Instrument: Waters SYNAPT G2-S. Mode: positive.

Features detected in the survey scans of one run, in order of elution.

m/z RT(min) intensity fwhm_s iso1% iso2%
393.219 13.38 1.5e3 6 - -
147.117 13.38 1.5e3 6 - -
415.191 13.38 1.4e3 7 - -
264.268 13.38 1.4e3 4 - -
287.273 13.38 1.3e3 5 - -
733.616 13.38 1.3e3 9 - -
766.568 13.38 1.2e3 8 56 -
233.226 13.38 1.2e3 5 - -
453.159 13.38 1.2e3 7 - -
427.157 13.38 1.2e3 7 - -
259.241 13.38 1.1e3 5 - -
641.403 13.38 1.1e3 5 - -
337.228 13.38 1.0e3 6 - -
431.169 13.38 1.0e3 8 - -
739.571 13.38 1.0e3 13 - -
648.628 13.38 9.8e2 6 - -
598.465 13.38 9.6e2 5 - -
311.166 13.38 9.3e2 4 - -
175.148 13.38 9.2e2 9 - -
203.179 13.38 9.0e2 7 - -
434.223 13.38 8.9e2 7 - -
191.129 13.38 8.9e2 27 - -
799.625 13.38 8.8e2 10 - -
551.503 13.38 8.8e2 4 - -
773.519 13.38 8.6e2 8 - -
523.470 13.38 8.3e2 8 - -
499.155 13.38 8.1e2 10 - -
311.256 13.38 7.9e2 8 - -
429.088 13.38 7.9e2 10 - -
739.464 13.38 7.5e2 17 - -
1060.788 13.38 7.3e2 4 - -
1010.700 13.38 7.0e2 7 - -
387.288 13.38 7.0e2 16 - -
851.624 13.38 6.8e2 8 - -
204.124 13.38 6.8e2 46 - -
307.719 13.38 6.7e2 4 - -
440.278 13.38 6.5e2 4 - -
667.542 13.38 5.8e2 15 - -
588.533 13.38 5.7e2 10 - -
170.096 13.38 5.5e2 26 - -
